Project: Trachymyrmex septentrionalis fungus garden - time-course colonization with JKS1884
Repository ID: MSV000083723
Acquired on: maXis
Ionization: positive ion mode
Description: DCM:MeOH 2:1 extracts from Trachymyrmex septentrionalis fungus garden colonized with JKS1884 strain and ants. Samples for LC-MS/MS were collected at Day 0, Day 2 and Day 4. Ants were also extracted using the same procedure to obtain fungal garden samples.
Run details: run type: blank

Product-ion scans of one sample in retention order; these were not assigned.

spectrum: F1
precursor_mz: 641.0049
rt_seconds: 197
productMz: [631.5289,622.0268,604.0514,603.0257,602.0218,587.7082,582.0190,539.9971,518.0121,495.0189,432.8541,371.9756,353.1021,348.8701,338.2175,328.0304]
intensity: [6,6,5,20,100,8,9,9,7,9,5,11,5,6,5,7]

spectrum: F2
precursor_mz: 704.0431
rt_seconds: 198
productMz: [685.9594,645.0085,644.0096,643.8040,641.0008,622.0253,602.0311,593.9761,562.0245,556.9765,509.9569,466.8960,396.7943,386.8969,371.2083,326.9886,245.8895,219.0983]
intensity: [6,25,100,6,7,11,21,7,7,6,6,10,6,6,5,6,7,6]

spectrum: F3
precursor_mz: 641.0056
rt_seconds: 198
productMz: [641.0054,637.9760,604.0208,603.0300,602.0233,582.0168,474.0148,455.9944,272.1075,248.9956]
intensity: [25,4,11,17,100,20,5,6,4,6]

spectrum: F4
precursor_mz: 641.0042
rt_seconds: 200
productMz: [603.0316,602.0233,601.9370,582.0239,396.9429,339.0113,204.9733]
intensity: [16,100,4,7,4,4,5]

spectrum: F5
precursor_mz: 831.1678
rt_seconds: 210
productMz: [747.0145,713.9525,697.9860,677.9945,645.0089,644.0108,625.5574,586.0493,576.7678,570.8537,561.0495,426.9596,403.0683,254.9790,213.1168,212.0977,211.1551,210.1496,209.1145,208.1247,148.1111]
intensity: [11,8,7,5,6,15,9,6,7,7,7,6,8,9,6,7,11,100,7,9,6]

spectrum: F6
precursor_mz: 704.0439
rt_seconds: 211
productMz: [685.9327,645.0131,644.0135,622.0206,609.8030,603.0359,602.0237,582.0170,581.9695,524.7548,498.8417,462.1761,447.0424,432.1621,405.0357,362.0579,287.1931,206.0713,132.9897]
intensity: [5,29,100,5,5,10,31,8,6,5,7,7,6,5,6,5,5,5,7]

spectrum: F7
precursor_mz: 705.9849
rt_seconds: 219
productMz: [705.9816,677.9911,665.9863,645.9985,645.9468,645.0090,644.0107,643.9278,602.0311,582.0192,567.3245,528.4480,478.0013,457.0859,447.9319,442.1525,434.0950,426.8037,316.1581,307.0096,296.9097,133.0206]
intensity: [26,6,6,5,5,11,100,6,28,8,5,5,6,6,5,5,6,6,5,5,5,5]

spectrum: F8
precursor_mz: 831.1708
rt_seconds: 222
productMz: [678.9601,646.0364,645.3566,644.0106,625.0587,622.0318,607.1630,532.7425,465.9796,427.0441,413.5081,395.0198,382.1056,260.9940,247.0858,233.0151,227.9905,211.1531,210.9713,210.1483,208.1133]
intensity: [5,6,6,13,5,8,5,5,5,5,6,5,5,5,12,5,5,9,6,100,9]

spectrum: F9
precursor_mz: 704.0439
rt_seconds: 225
productMz: [686.9969,685.9616,660.9802,645.0085,644.0082,640.8823,602.0136,582.0150,551.9609,539.9711,476.0136,414.0568,334.2144,251.1323,223.0081,204.0363,179.0644]
intensity: [5,7,5,11,100,5,6,11,6,6,7,5,5,5,6,7,5]

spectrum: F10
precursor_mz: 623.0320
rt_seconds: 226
productMz: [623.0314,558.0161,541.0075,540.0048,478.9886,477.9888,475.9925,457.9825,455.9854,415.9716,413.9763,395.9659,393.9692,373.9656,353.9559,351.9591,331.9538,291.9373,290.9275,289.9423,287.9477]
intensity: [97,34,12,100,4,38,25,7,19,14,15,4,25,5,5,9,13,4,4,8,4]

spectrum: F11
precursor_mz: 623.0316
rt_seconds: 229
productMz: [623.0312,559.0197,558.0169,541.0085,540.0060,478.9869,477.9891,475.9942,457.9836,455.9863,415.9724,413.9770,395.9662,393.9700,353.9550,351.9603,333.9496,331.9534,329.9593,289.9438,287.9467,269.9381]
intensity: [97,5,34,13,100,4,40,24,6,20,14,17,5,25,5,9,4,12,4,7,5,4]

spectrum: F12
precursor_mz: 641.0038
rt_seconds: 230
productMz: [641.0093,622.0212,604.0228,603.0239,602.0253,582.0145,540.0180,517.9972,492.9159,413.2788,401.0346,385.1581,302.9764,276.0602,120.9816]
intensity: [26,5,5,17,100,6,10,8,4,4,5,5,5,5,5]
